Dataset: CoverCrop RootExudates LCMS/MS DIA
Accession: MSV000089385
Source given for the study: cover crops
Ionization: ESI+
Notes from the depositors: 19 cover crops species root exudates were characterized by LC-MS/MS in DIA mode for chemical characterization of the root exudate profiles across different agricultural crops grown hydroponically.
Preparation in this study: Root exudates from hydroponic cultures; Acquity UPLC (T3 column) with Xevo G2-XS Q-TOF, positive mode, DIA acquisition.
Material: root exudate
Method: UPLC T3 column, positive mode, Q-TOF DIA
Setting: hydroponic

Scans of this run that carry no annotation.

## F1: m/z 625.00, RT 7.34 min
| m/z | rel. int. |
|---|---|
| 84.960 | 4 |
| 149.024 | 15 |
| 201.048 | 4 |
| 207.066 | 19 |
| 265.108 | 22 |
| 272.258 | 4 |
| 279.094 | 4 |
| 286.254 | 9 |
| 298.254 | 7 |
| 300.269 | 7 |
| 377.230 | 6 |
| 423.362 | 8 |
| 431.261 | 7 |
| 441.373 | 6 |
| 505.335 | 21 |
| 506.339 | 5 |
| 511.158 | 16 |
| 560.247 | 19 |
| 561.254 | 6 |
| 569.200 | 100 |
| 570.203 | 29 |
| 571.207 | 6 |
| 585.175 | 4 |
| 609.157 | 4 |

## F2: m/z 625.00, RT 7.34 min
| m/z | rel. int. |
|---|---|
| 84.960 | 4 |
| 149.024 | 18 |
| 189.056 | 4 |
| 201.047 | 5 |
| 207.066 | 22 |
| 257.082 | 5 |
| 265.108 | 25 |
| 279.095 | 5 |
| 286.253 | 8 |
| 298.254 | 7 |
| 300.269 | 8 |
| 377.229 | 7 |
| 423.363 | 5 |
| 431.262 | 7 |
| 441.373 | 5 |
| 505.336 | 24 |
| 506.338 | 5 |
| 511.158 | 28 |
| 512.162 | 7 |
| 551.117 | 5 |
| 560.247 | 18 |
| 561.252 | 5 |
| 569.200 | 100 |
| 570.203 | 28 |
| 571.206 | 6 |
| 585.175 | 4 |
| 609.159 | 5 |

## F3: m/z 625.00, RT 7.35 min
| m/z | rel. int. |
|---|---|
| 84.960 | 5 |
| 149.024 | 24 |
| 189.056 | 9 |
| 201.047 | 4 |
| 207.066 | 28 |
| 257.082 | 11 |
| 265.108 | 33 |
| 266.111 | 4 |
| 268.207 | 4 |
| 279.094 | 5 |
| 286.253 | 9 |
| 295.062 | 4 |
| 297.040 | 8 |
| 298.254 | 7 |
| 300.270 | 9 |
| 355.082 | 11 |
| 377.230 | 6 |
| 413.124 | 6 |
| 423.362 | 6 |
| 431.262 | 6 |
| 441.373 | 5 |
| 471.167 | 9 |
| 505.336 | 29 |
| 506.339 | 7 |
| 511.158 | 74 |
| 512.162 | 19 |
| 551.117 | 8 |
| 560.248 | 19 |
| 561.252 | 6 |
| 569.201 | 100 |
| 570.204 | 28 |
| 571.207 | 6 |
| 585.175 | 4 |
| 609.159 | 4 |

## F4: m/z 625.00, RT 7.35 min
| m/z | rel. int. |
|---|---|
| 149.024 | 20 |
| 189.055 | 11 |
| 207.066 | 23 |
| 257.081 | 9 |
| 265.107 | 27 |
| 286.253 | 5 |
| 297.040 | 10 |
| 355.082 | 15 |
| 413.124 | 7 |
| 471.165 | 12 |
| 505.335 | 17 |
| 511.158 | 100 |
| 512.161 | 26 |
| 513.164 | 5 |
| 551.117 | 6 |
| 560.247 | 10 |
| 569.200 | 49 |
| 570.203 | 14 |

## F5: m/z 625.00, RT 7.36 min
| m/z | rel. int. |
|---|---|
| 149.024 | 18 |
| 189.055 | 12 |
| 207.066 | 20 |
| 257.081 | 6 |
| 265.108 | 23 |
| 297.040 | 11 |
| 322.347 | 6 |
| 355.081 | 16 |
| 413.124 | 8 |
| 471.165 | 15 |
| 505.335 | 11 |
| 511.158 | 100 |
| 512.161 | 29 |
| 513.163 | 5 |
| 560.247 | 6 |
| 569.200 | 28 |
| 570.203 | 8 |

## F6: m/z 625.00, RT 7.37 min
| m/z | rel. int. |
|---|---|
| 149.024 | 20 |
| 189.055 | 15 |
| 207.066 | 23 |
| 247.097 | 4 |
| 257.082 | 5 |
| 265.108 | 25 |
| 297.040 | 14 |
| 322.348 | 9 |
| 355.082 | 19 |
| 413.124 | 9 |
| 471.166 | 18 |
| 472.170 | 5 |
| 505.335 | 10 |
| 511.158 | 100 |
| 512.164 | 25 |
| 513.169 | 5 |
| 560.247 | 5 |
| 569.200 | 22 |
| 570.204 | 6 |

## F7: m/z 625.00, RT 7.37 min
| m/z | rel. int. |
|---|---|
| 149.024 | 14 |
| 189.055 | 11 |
| 207.066 | 16 |
| 265.108 | 18 |
| 281.129 | 6 |
| 297.040 | 10 |
| 322.348 | 8 |
| 355.082 | 14 |
| 413.123 | 7 |
| 471.165 | 13 |
| 505.335 | 7 |
| 511.159 | 100 |
| 512.163 | 21 |
| 569.200 | 13 |

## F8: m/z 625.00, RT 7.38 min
| m/z | rel. int. |
|---|---|
| 149.024 | 18 |
| 189.055 | 13 |
| 207.066 | 20 |
| 247.097 | 4 |
| 265.108 | 22 |
| 281.129 | 12 |
| 297.040 | 12 |
| 322.347 | 12 |
| 355.081 | 17 |
| 413.124 | 8 |
| 471.165 | 16 |
| 505.335 | 10 |
| 511.158 | 100 |
| 512.161 | 28 |
| 513.163 | 5 |
| 560.247 | 5 |
| 569.200 | 17 |
| 570.203 | 5 |
| 572.287 | 6 |

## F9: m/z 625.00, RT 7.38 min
| m/z | rel. int. |
|---|---|
| 149.024 | 16 |
| 189.055 | 11 |
| 207.066 | 20 |
| 222.129 | 5 |
| 265.108 | 21 |
| 281.129 | 16 |
| 297.040 | 10 |
| 322.347 | 14 |
| 355.081 | 14 |
| 413.124 | 7 |
| 421.256 | 4 |
| 471.166 | 14 |
| 505.335 | 13 |
| 511.158 | 100 |
| 512.161 | 26 |
| 513.164 | 5 |
| 560.247 | 6 |
| 569.200 | 20 |
| 570.203 | 6 |
| 572.287 | 8 |

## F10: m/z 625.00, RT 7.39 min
| m/z | rel. int. |
|---|---|
| 149.024 | 19 |
| 189.056 | 11 |
| 207.066 | 23 |
| 222.128 | 14 |
| 265.108 | 23 |
| 281.129 | 19 |
| 286.253 | 6 |
| 297.040 | 9 |
| 300.269 | 5 |
| 322.347 | 18 |
| 323.351 | 4 |
| 355.082 | 13 |
| 413.124 | 8 |
| 423.363 | 18 |
| 424.366 | 5 |
| 441.373 | 19 |
| 442.377 | 6 |
| 471.166 | 12 |
| 505.335 | 20 |
| 506.338 | 5 |
| 511.158 | 100 |
| 512.162 | 24 |
| 513.165 | 4 |
| 527.267 | 5 |
| 551.118 | 5 |
| 560.248 | 10 |
| 569.200 | 34 |
| 570.203 | 10 |
| 572.287 | 11 |
| 599.395 | 7 |

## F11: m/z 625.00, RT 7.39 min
| m/z | rel. int. |
|---|---|
| 141.019 | 5 |
| 149.024 | 23 |
| 163.060 | 9 |
| 189.055 | 10 |
| 203.180 | 5 |
| 207.066 | 26 |
| 207.104 | 5 |
| 222.128 | 28 |
| 223.132 | 6 |
| 229.048 | 6 |
| 265.108 | 24 |
| 281.129 | 15 |
| 286.253 | 8 |
| 297.040 | 11 |
| 322.348 | 19 |
| 355.082 | 15 |
| 405.352 | 7 |
| 413.124 | 9 |
| 418.212 | 5 |
| 423.362 | 56 |
| 424.366 | 17 |
| 441.373 | 61 |
| 442.376 | 19 |
| 471.165 | 12 |
| 505.335 | 24 |
| 506.339 | 6 |
| 511.158 | 100 |
| 512.161 | 24 |
| 560.247 | 11 |
| 569.200 | 46 |
| 570.203 | 13 |
| 572.287 | 8 |
| 581.384 | 5 |
| 599.394 | 24 |
| 600.399 | 8 |
| 617.404 | 6 |

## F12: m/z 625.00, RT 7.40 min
| m/z | rel. int. |
|---|---|
| 141.019 | 6 |
| 149.024 | 21 |
| 163.061 | 10 |
| 189.055 | 11 |
| 203.180 | 6 |
| 207.066 | 24 |
| 207.105 | 6 |
| 217.196 | 4 |
| 222.129 | 28 |
| 223.132 | 5 |
| 229.048 | 5 |
| 265.108 | 22 |
| 281.129 | 6 |
| 286.254 | 5 |
| 297.040 | 11 |
| 322.347 | 10 |
| 355.082 | 16 |
| 405.352 | 9 |
| 413.124 | 9 |
| 418.212 | 5 |
| 423.363 | 68 |
| 424.366 | 21 |
| 441.373 | 74 |
| 442.377 | 22 |
| 453.116 | 4 |
| 471.166 | 12 |
| 505.336 | 17 |
| 511.158 | 100 |
| 512.162 | 25 |
| 560.248 | 8 |
| 569.200 | 35 |
| 570.204 | 10 |
| 581.384 | 7 |
| 599.395 | 29 |
| 600.399 | 11 |
| 617.406 | 9 |

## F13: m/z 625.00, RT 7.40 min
| m/z | rel. int. |
|---|---|
| 141.019 | 4 |
| 149.024 | 18 |
| 163.060 | 8 |
| 189.055 | 12 |
| 203.180 | 5 |
| 207.066 | 20 |
| 222.129 | 21 |
| 223.132 | 4 |
| 265.108 | 19 |
| 297.040 | 12 |
| 322.347 | 5 |
| 355.082 | 17 |
| 405.352 | 7 |
| 413.124 | 9 |
| 423.363 | 54 |
| 424.366 | 17 |
| 441.373 | 57 |
| 442.377 | 18 |
| 453.116 | 5 |
| 471.166 | 14 |
| 505.336 | 9 |
| 511.158 | 100 |
| 512.162 | 26 |
| 513.164 | 5 |
| 560.248 | 5 |
| 569.200 | 22 |
| 570.203 | 6 |
| 581.385 | 6 |
| 599.395 | 23 |
| 600.398 | 9 |
| 617.406 | 7 |

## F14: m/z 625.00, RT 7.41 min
| m/z | rel. int. |
|---|---|
| 149.024 | 19 |
| 163.061 | 5 |
| 189.055 | 13 |
| 207.066 | 19 |
| 222.128 | 16 |
| 265.108 | 19 |
| 297.040 | 13 |
| 355.082 | 18 |
| 405.352 | 5 |
| 413.124 | 10 |
| 423.362 | 35 |
| 424.366 | 11 |
| 441.373 | 38 |
| 442.377 | 12 |
| 453.116 | 6 |
| 471.166 | 15 |
| 505.335 | 6 |
| 511.158 | 100 |
| 512.161 | 28 |
| 513.164 | 5 |
| 569.200 | 14 |
| 570.203 | 4 |
| 599.395 | 15 |
| 600.398 | 6 |
| 617.405 | 4 |

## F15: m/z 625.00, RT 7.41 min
| m/z | rel. int. |
|---|---|
| 149.024 | 18 |
| 189.055 | 13 |
| 207.066 | 20 |
| 222.129 | 12 |
| 247.097 | 4 |
| 265.108 | 19 |
| 297.040 | 13 |
| 355.082 | 19 |
| 413.124 | 10 |
| 423.362 | 23 |
| 424.366 | 7 |
| 441.373 | 24 |
| 442.376 | 7 |
| 453.116 | 6 |
| 471.166 | 15 |
| 505.335 | 4 |
| 511.159 | 100 |
| 511.387 | 4 |
| 512.161 | 29 |
| 513.164 | 5 |
| 569.200 | 11 |
| 599.395 | 10 |

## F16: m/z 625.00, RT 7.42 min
| m/z | rel. int. |
|---|---|
| 149.024 | 14 |
| 189.055 | 11 |
| 207.066 | 16 |
| 222.128 | 8 |
| 265.108 | 15 |
| 297.040 | 11 |
| 355.081 | 16 |
| 413.123 | 8 |
| 423.362 | 12 |
| 441.373 | 13 |
| 453.116 | 5 |
| 471.165 | 13 |
| 511.157 | 100 |
| 512.163 | 26 |
| 569.200 | 7 |
| 599.395 | 5 |

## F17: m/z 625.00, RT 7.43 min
| m/z | rel. int. |
|---|---|
| 149.024 | 17 |
| 189.055 | 11 |
| 207.066 | 18 |
| 222.128 | 7 |
| 265.107 | 17 |
| 297.040 | 12 |
| 355.081 | 17 |
| 413.123 | 9 |
| 423.362 | 9 |
| 441.373 | 9 |
| 453.115 | 5 |
| 471.165 | 14 |
| 511.158 | 100 |
| 512.161 | 28 |
| 513.163 | 5 |
| 569.199 | 8 |

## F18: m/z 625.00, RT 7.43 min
| m/z | rel. int. |
|---|---|
| 149.024 | 15 |
| 189.056 | 10 |
| 207.066 | 17 |
| 222.128 | 5 |
| 229.048 | 5 |
| 265.108 | 16 |
| 297.040 | 9 |
| 355.081 | 15 |
| 413.124 | 8 |
| 423.363 | 6 |
| 441.373 | 6 |
| 453.116 | 5 |
| 471.166 | 13 |
| 511.158 | 100 |
| 512.161 | 27 |
| 513.164 | 5 |
| 569.199 | 8 |

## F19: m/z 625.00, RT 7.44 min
| m/z | rel. int. |
|---|---|
| 149.024 | 15 |
| 189.056 | 9 |
| 207.066 | 19 |
| 222.128 | 5 |
| 229.048 | 7 |
| 265.108 | 17 |
| 297.040 | 8 |
| 355.082 | 13 |
| 413.124 | 7 |
| 423.363 | 5 |
| 429.189 | 5 |
| 441.372 | 4 |
| 453.116 | 4 |
| 471.166 | 11 |
| 511.158 | 100 |
| 512.162 | 25 |
| 513.164 | 4 |
| 569.199 | 7 |

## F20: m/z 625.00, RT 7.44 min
| m/z | rel. int. |
|---|---|
| 149.024 | 17 |
| 189.056 | 8 |
| 207.066 | 20 |
| 208.113 | 5 |
| 222.128 | 5 |
| 229.048 | 10 |
| 252.176 | 5 |
| 265.108 | 17 |
| 286.253 | 5 |
| 297.040 | 8 |
| 355.082 | 11 |
| 413.124 | 8 |
| 423.362 | 4 |
| 429.190 | 9 |
| 471.166 | 8 |
| 511.158 | 100 |
| 512.162 | 25 |
| 513.164 | 5 |
| 553.335 | 5 |
| 569.199 | 7 |
| 609.159 | 7 |

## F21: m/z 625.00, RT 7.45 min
| m/z | rel. int. |
|---|---|
| 149.024 | 19 |
| 189.056 | 8 |
| 207.066 | 22 |
| 208.113 | 8 |
| 222.128 | 7 |
| 229.048 | 11 |
| 252.175 | 10 |
| 265.108 | 19 |
| 286.253 | 5 |
| 297.040 | 7 |
| 355.081 | 12 |
| 413.123 | 8 |
| 429.189 | 8 |
| 453.116 | 5 |
| 471.165 | 8 |
| 511.158 | 100 |
| 512.161 | 25 |
| 513.163 | 5 |
| 553.335 | 6 |
| 569.198 | 7 |
| 609.159 | 9 |

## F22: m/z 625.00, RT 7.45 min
| m/z | rel. int. |
|---|---|
| 149.024 | 18 |
| 189.055 | 8 |
| 207.066 | 21 |
| 208.112 | 8 |
| 222.128 | 8 |
| 229.048 | 9 |
| 252.175 | 13 |
| 265.108 | 18 |
| 286.254 | 5 |
| 297.040 | 8 |
| 355.082 | 12 |
| 413.123 | 8 |
| 429.189 | 5 |
| 453.116 | 6 |
| 471.165 | 8 |
| 511.158 | 100 |
| 512.161 | 25 |
| 513.163 | 5 |
| 553.334 | 4 |
| 569.199 | 6 |
| 609.159 | 8 |

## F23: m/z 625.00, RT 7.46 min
| m/z | rel. int. |
|---|---|
| 149.024 | 17 |
| 189.056 | 9 |
| 207.066 | 19 |
| 208.112 | 6 |
| 222.129 | 9 |
| 229.048 | 6 |
| 252.175 | 14 |
| 265.108 | 19 |
| 297.040 | 8 |
| 331.188 | 4 |
| 355.082 | 13 |
| 413.123 | 8 |
| 421.257 | 5 |
| 453.117 | 7 |
| 471.166 | 10 |
| 511.158 | 100 |
| 512.161 | 24 |
| 513.165 | 5 |
| 569.199 | 6 |
| 609.158 | 6 |

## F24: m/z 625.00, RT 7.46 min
| m/z | rel. int. |
|---|---|
| 149.024 | 18 |
| 189.055 | 9 |
| 207.066 | 20 |
| 207.104 | 4 |
| 208.112 | 6 |
| 222.128 | 12 |
| 229.048 | 5 |
| 252.175 | 15 |
| 265.108 | 20 |
| 286.253 | 4 |
| 297.040 | 9 |
| 331.189 | 6 |
| 355.081 | 14 |
| 413.124 | 9 |
| 421.256 | 5 |
| 429.131 | 5 |
| 453.116 | 8 |
| 465.282 | 8 |
| 471.165 | 11 |
| 511.158 | 100 |
| 512.161 | 26 |
| 513.164 | 4 |
| 569.199 | 8 |
| 609.159 | 5 |

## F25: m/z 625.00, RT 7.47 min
| m/z | rel. int. |
|---|---|
| 149.024 | 18 |
| 189.056 | 10 |
| 207.066 | 19 |
| 207.104 | 5 |
| 208.112 | 6 |
| 222.128 | 15 |
| 229.048 | 4 |
| 252.175 | 14 |
| 265.107 | 22 |
| 286.253 | 4 |
| 297.040 | 9 |
| 300.269 | 4 |
| 331.188 | 9 |
| 355.082 | 14 |
| 413.124 | 10 |
| 421.256 | 5 |
| 423.362 | 6 |
| 429.132 | 7 |
| 453.117 | 8 |
| 465.282 | 11 |
| 471.165 | 13 |
| 511.158 | 100 |
| 512.161 | 25 |
| 513.163 | 5 |
| 569.199 | 8 |
| 609.158 | 4 |

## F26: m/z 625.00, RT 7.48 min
| m/z | rel. int. |
|---|---|
| 84.960 | 4 |
| 149.024 | 20 |
| 189.055 | 10 |
| 201.047 | 5 |
| 207.066 | 21 |
| 207.104 | 6 |
| 208.111 | 5 |
| 222.128 | 17 |
| 229.048 | 5 |
| 252.175 | 14 |
| 265.108 | 25 |
| 279.094 | 5 |
| 286.253 | 5 |
| 297.040 | 8 |
| 298.253 | 5 |
| 300.269 | 6 |
| 331.188 | 11 |
| 347.267 | 4 |
| 355.082 | 15 |
| 413.123 | 10 |
| 421.255 | 4 |
| 423.361 | 9 |
| 429.131 | 8 |
| 453.115 | 9 |
| 465.282 | 15 |
| 471.165 | 14 |
| 511.158 | 100 |
| 512.161 | 25 |
| 513.164 | 4 |
| 569.199 | 9 |
| 604.278 | 4 |
| 609.160 | 5 |

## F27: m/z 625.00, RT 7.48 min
| m/z | rel. int. |
|---|---|
| 84.960 | 6 |
| 149.024 | 23 |
| 189.055 | 11 |
| 201.047 | 7 |
| 207.066 | 26 |
| 207.104 | 8 |
| 208.112 | 5 |
| 222.128 | 24 |
| 229.048 | 7 |
| 252.175 | 15 |
| 254.191 | 5 |
| 256.207 | 7 |
| 265.108 | 32 |
| 268.206 | 5 |
| 279.094 | 7 |
| 286.254 | 8 |
| 297.040 | 8 |
| 298.253 | 8 |
| 300.269 | 11 |
| 331.188 | 14 |
| 347.268 | 5 |
| 355.081 | 15 |
| 399.200 | 6 |
| 413.124 | 10 |
| 423.362 | 12 |
| 429.132 | 11 |
| 435.272 | 6 |
| 441.372 | 5 |
| 453.116 | 9 |
| 465.283 | 16 |
| 471.166 | 14 |
| 511.158 | 100 |
| 512.161 | 25 |
| 524.409 | 5 |
| 569.198 | 12 |
| 609.158 | 8 |

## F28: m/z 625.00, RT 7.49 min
| m/z | rel. int. |
|---|---|
| 84.960 | 12 |
| 149.024 | 32 |
| 189.056 | 12 |
| 201.047 | 14 |
| 207.065 | 38 |
| 207.103 | 11 |
| 222.128 | 34 |
| 228.085 | 10 |
| 229.047 | 12 |
| 252.175 | 23 |
| 254.191 | 13 |
| 256.207 | 13 |
| 265.108 | 50 |
| 268.207 | 9 |
| 279.094 | 17 |
| 286.253 | 17 |
| 297.040 | 8 |
| 298.254 | 14 |
| 300.268 | 19 |
| 327.142 | 8 |
| 331.189 | 15 |
| 355.081 | 15 |
| 397.186 | 9 |
| 399.199 | 19 |
| 413.124 | 14 |
| 423.362 | 20 |
| 429.132 | 11 |
| 435.272 | 13 |
| 453.117 | 10 |
| 465.281 | 18 |
| 471.167 | 17 |
| 503.320 | 9 |
| 511.158 | 100 |
| 512.162 | 25 |
| 569.199 | 18 |
| 609.159 | 16 |

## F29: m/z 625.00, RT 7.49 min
| m/z | rel. int. |
|---|---|
| 84.960 | 28 |
| 91.054 | 16 |
| 149.024 | 59 |
| 189.056 | 17 |
| 201.047 | 27 |
| 207.066 | 77 |
| 222.128 | 52 |
| 228.085 | 40 |
| 229.048 | 24 |
| 252.175 | 47 |
| 254.191 | 30 |
| 256.208 | 28 |
| 265.108 | 100 |
| 268.207 | 18 |
| 279.094 | 28 |
| 286.255 | 37 |
| 288.270 | 16 |
| 298.254 | 29 |
| 300.269 | 43 |
| 310.347 | 57 |
| 327.141 | 18 |
| 331.189 | 21 |
| 355.082 | 18 |
| 397.183 | 20 |
| 399.199 | 51 |
| 413.125 | 22 |
| 423.362 | 43 |
| 435.272 | 30 |
| 441.374 | 19 |
| 465.282 | 18 |
| 471.166 | 23 |
| 503.320 | 22 |
| 511.159 | 96 |
| 512.162 | 23 |
| 569.199 | 44 |
| 609.159 | 39 |

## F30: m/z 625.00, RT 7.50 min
| m/z | rel. int. |
|---|---|
| 84.960 | 25 |
| 91.055 | 16 |
| 149.024 | 48 |
| 201.047 | 28 |
| 207.066 | 73 |
| 222.128 | 28 |
| 228.085 | 53 |
| 229.047 | 23 |
| 252.176 | 53 |
| 254.190 | 28 |
| 256.207 | 25 |
| 265.108 | 90 |
| 268.206 | 19 |
| 279.095 | 26 |
| 284.238 | 16 |
| 286.254 | 34 |
| 288.269 | 16 |
| 298.254 | 26 |
| 300.269 | 39 |
| 310.348 | 100 |
| 311.351 | 22 |
| 327.143 | 20 |
| 327.374 | 15 |
| 397.186 | 17 |
| 399.199 | 45 |
| 413.124 | 17 |
| 423.362 | 40 |
| 425.379 | 16 |
| 435.272 | 22 |
| 441.374 | 19 |
| 471.167 | 21 |
| 503.318 | 25 |
| 511.158 | 38 |
| 569.199 | 43 |
| 609.158 | 35 |
| 611.173 | 17 |

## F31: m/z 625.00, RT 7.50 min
| m/z | rel. int. |
|---|---|
| 72.081 | 11 |
| 84.960 | 18 |
| 91.055 | 12 |
| 98.984 | 12 |
| 105.070 | 10 |
| 149.024 | 35 |
| 201.047 | 18 |
| 207.066 | 49 |
| 222.128 | 12 |
| 228.085 | 46 |
| 229.048 | 15 |
| 252.175 | 38 |
| 254.190 | 20 |
| 256.206 | 13 |
| 265.108 | 63 |
| 266.191 | 10 |
| 268.206 | 16 |
| 279.094 | 19 |
| 286.253 | 24 |
| 298.254 | 18 |
| 300.269 | 22 |
| 310.347 | 100 |
| 311.352 | 21 |
| 327.374 | 17 |
| 399.200 | 23 |
| 413.126 | 12 |
| 423.363 | 30 |
| 435.272 | 12 |
| 441.372 | 14 |
| 471.165 | 16 |
| 503.319 | 19 |
| 511.160 | 15 |
| 569.199 | 33 |
| 597.361 | 11 |
| 609.158 | 23 |
| 611.174 | 13 |

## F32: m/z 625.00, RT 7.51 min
| m/z | rel. int. |
|---|---|
| 72.081 | 11 |
| 84.960 | 17 |
| 91.055 | 10 |
| 98.985 | 12 |
| 149.024 | 28 |
| 201.047 | 20 |
| 207.066 | 41 |
| 222.129 | 10 |
| 228.085 | 44 |
| 229.048 | 12 |
| 242.192 | 10 |
| 252.175 | 35 |
| 254.191 | 16 |
| 256.207 | 12 |
| 265.108 | 56 |
| 266.191 | 10 |
| 268.206 | 16 |
| 274.194 | 15 |
| 279.094 | 18 |
| 286.253 | 23 |
| 298.254 | 18 |
| 300.270 | 20 |
| 310.347 | 100 |
| 311.351 | 18 |
| 327.374 | 16 |
| 399.200 | 14 |
| 413.124 | 11 |
| 423.362 | 27 |
| 441.373 | 16 |
| 471.166 | 12 |
| 503.319 | 20 |
| 569.198 | 29 |
| 597.360 | 15 |
| 599.392 | 10 |
| 609.159 | 20 |
| 611.173 | 11 |

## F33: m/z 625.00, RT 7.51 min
| m/z | rel. int. |
|---|---|
| 72.080 | 10 |
| 84.960 | 19 |
| 91.055 | 12 |
| 149.024 | 27 |
| 201.047 | 19 |
| 207.066 | 40 |
| 228.085 | 39 |
| 229.048 | 10 |
| 242.190 | 10 |
| 252.176 | 32 |
| 254.190 | 14 |
| 256.207 | 11 |
| 265.108 | 51 |
| 266.191 | 10 |
| 268.207 | 21 |
| 274.193 | 32 |
| 276.191 | 10 |
| 279.095 | 19 |
| 286.254 | 21 |
| 298.253 | 17 |
| 300.270 | 23 |
| 310.348 | 100 |
| 311.351 | 20 |
| 327.375 | 17 |
| 331.189 | 13 |
| 413.124 | 11 |
| 423.363 | 24 |
| 429.190 | 17 |
| 435.272 | 12 |
| 441.373 | 17 |
| 471.166 | 12 |
| 503.319 | 22 |
| 569.200 | 24 |
| 597.360 | 19 |
| 609.159 | 18 |
| 611.173 | 11 |

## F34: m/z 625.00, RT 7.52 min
| m/z | rel. int. |
|---|---|
| 84.960 | 26 |
| 91.054 | 14 |
| 105.071 | 12 |
| 149.024 | 34 |
| 201.047 | 23 |
| 207.066 | 49 |
| 228.085 | 32 |
| 229.047 | 12 |
| 252.175 | 28 |
| 254.192 | 14 |
| 256.207 | 15 |
| 265.108 | 54 |
| 266.191 | 12 |
| 268.207 | 26 |
| 274.194 | 61 |
| 275.198 | 11 |
| 276.191 | 19 |
| 279.094 | 23 |
| 286.253 | 25 |
| 298.254 | 23 |
| 300.269 | 28 |
| 310.347 | 100 |
| 311.350 | 20 |
| 327.374 | 15 |
| 331.188 | 17 |
| 357.169 | 16 |
| 423.362 | 25 |
| 429.190 | 34 |
| 435.274 | 29 |
| 441.372 | 20 |
| 457.249 | 15 |
| 479.234 | 17 |
| 503.319 | 27 |
| 569.197 | 18 |
| 597.359 | 20 |
| 609.158 | 20 |

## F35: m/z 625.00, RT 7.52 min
| m/z | rel. int. |
|---|---|
| 84.960 | 30 |
| 91.055 | 19 |
| 149.024 | 37 |
| 201.047 | 32 |
| 207.066 | 48 |
| 228.084 | 26 |
| 252.175 | 29 |
| 254.189 | 16 |
| 256.206 | 22 |
| 265.108 | 56 |
| 266.192 | 16 |
| 268.206 | 29 |
| 274.193 | 74 |
| 276.190 | 24 |
| 279.094 | 32 |
| 286.253 | 29 |
| 298.254 | 28 |
| 300.268 | 39 |
| 310.347 | 100 |
| 311.349 | 18 |
| 327.375 | 18 |
| 331.190 | 21 |
| 357.167 | 27 |
| 397.187 | 18 |
| 423.363 | 28 |
| 429.189 | 65 |
| 435.272 | 61 |
| 436.274 | 16 |
| 441.373 | 23 |
| 457.250 | 20 |
| 479.234 | 19 |
| 503.319 | 34 |
| 523.287 | 17 |
| 569.199 | 15 |
| 597.363 | 18 |
| 609.159 | 25 |

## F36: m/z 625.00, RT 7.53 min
| m/z | rel. int. |
|---|---|
| 84.960 | 37 |
| 91.055 | 21 |
| 105.070 | 17 |
| 133.101 | 17 |
| 149.023 | 41 |
| 201.047 | 39 |
| 207.066 | 64 |
| 252.176 | 29 |
| 254.190 | 17 |
| 256.207 | 28 |
| 265.108 | 64 |
| 266.191 | 18 |
| 268.206 | 32 |
| 274.194 | 66 |
| 276.191 | 21 |
| 279.094 | 40 |
| 286.253 | 36 |
| 288.269 | 17 |
| 298.254 | 31 |
| 300.269 | 48 |
| 310.347 | 100 |
| 331.189 | 22 |
| 357.168 | 31 |
| 397.186 | 25 |
| 423.363 | 33 |
| 429.188 | 83 |
| 430.193 | 17 |
| 435.272 | 86 |
| 436.274 | 24 |
| 437.159 | 19 |
| 441.372 | 23 |
| 457.251 | 18 |
| 479.231 | 20 |
| 503.319 | 44 |
| 523.288 | 20 |
| 609.158 | 26 |

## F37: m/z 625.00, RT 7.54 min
| m/z | rel. int. |
|---|---|
| 84.960 | 42 |
| 91.055 | 26 |
| 105.071 | 22 |
| 115.055 | 20 |
| 149.024 | 48 |
| 201.047 | 44 |
| 207.066 | 67 |
| 252.175 | 23 |
| 254.191 | 19 |
| 256.205 | 34 |
| 265.108 | 65 |
| 266.191 | 21 |
| 268.206 | 29 |
| 274.193 | 44 |
| 279.095 | 45 |
| 282.222 | 21 |
| 284.238 | 21 |
| 286.254 | 44 |
| 298.253 | 37 |
| 300.269 | 63 |
| 310.347 | 88 |
| 331.189 | 22 |
| 349.198 | 19 |
| 357.169 | 30 |
| 397.184 | 27 |
| 399.202 | 26 |
| 423.362 | 32 |
| 429.189 | 80 |
| 435.272 | 100 |
| 436.273 | 30 |
| 437.160 | 26 |
| 441.372 | 22 |
| 503.318 | 48 |
| 509.310 | 38 |
| 523.289 | 20 |
| 609.159 | 33 |

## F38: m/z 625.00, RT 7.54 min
| m/z | rel. int. |
|---|---|
| 84.960 | 54 |
| 91.055 | 28 |
| 141.091 | 27 |
| 149.024 | 53 |
| 201.048 | 51 |
| 207.066 | 82 |
| 229.049 | 23 |
| 252.176 | 28 |
| 254.192 | 24 |
| 256.206 | 36 |
| 265.108 | 76 |
| 266.193 | 26 |
| 268.207 | 30 |
| 274.194 | 27 |
| 279.095 | 53 |
| 282.223 | 23 |
| 284.237 | 23 |
| 286.254 | 46 |
| 298.253 | 45 |
| 300.270 | 74 |
| 310.347 | 70 |
| 327.179 | 23 |
| 397.186 | 24 |
| 399.200 | 34 |
| 413.122 | 24 |
| 423.365 | 35 |
| 429.190 | 54 |
| 435.271 | 84 |
| 436.275 | 27 |
| 437.159 | 29 |
| 441.374 | 25 |
| 503.319 | 49 |
| 509.308 | 100 |
| 510.313 | 25 |
| 609.158 | 49 |
| 611.172 | 27 |

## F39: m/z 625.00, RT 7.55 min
| m/z | rel. int. |
|---|---|
| 84.960 | 32 |
| 91.055 | 16 |
| 105.070 | 16 |
| 141.091 | 23 |
| 149.024 | 34 |
| 201.048 | 33 |
| 207.066 | 53 |
| 229.048 | 18 |
| 256.206 | 20 |
| 265.108 | 47 |
| 266.191 | 14 |
| 268.208 | 18 |
| 279.094 | 32 |
| 282.222 | 15 |
| 286.254 | 32 |
| 288.270 | 19 |
| 298.254 | 28 |
| 300.269 | 48 |
| 310.347 | 35 |
| 312.270 | 16 |
| 327.179 | 21 |
| 399.200 | 24 |
| 413.124 | 22 |
| 423.362 | 20 |
| 429.189 | 18 |
| 435.271 | 31 |
| 437.159 | 20 |
| 437.342 | 15 |
| 441.375 | 16 |
| 503.318 | 25 |
| 509.309 | 100 |
| 510.313 | 27 |
| 569.201 | 17 |
| 591.300 | 14 |
| 609.158 | 44 |
| 611.172 | 21 |

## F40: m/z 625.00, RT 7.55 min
| m/z | rel. int. |
|---|---|
| 84.960 | 28 |
| 91.054 | 15 |
| 141.091 | 21 |
| 149.023 | 31 |
| 201.047 | 26 |
| 207.066 | 48 |
| 229.047 | 21 |
| 256.206 | 16 |
| 265.107 | 43 |
| 268.206 | 17 |
| 268.264 | 21 |
| 279.095 | 28 |
| 286.254 | 27 |
| 288.269 | 21 |
| 298.254 | 24 |
| 300.269 | 43 |
| 310.348 | 21 |
| 312.270 | 15 |
| 327.178 | 20 |
| 333.205 | 13 |
| 399.199 | 23 |
| 413.124 | 26 |
| 415.266 | 15 |
| 423.363 | 20 |
| 435.272 | 16 |
| 437.157 | 19 |
| 441.375 | 19 |
| 465.282 | 17 |
| 503.319 | 23 |
| 509.309 | 100 |
| 510.313 | 28 |
| 569.198 | 20 |
| 591.299 | 15 |
| 609.159 | 58 |
| 610.163 | 15 |
| 611.173 | 23 |
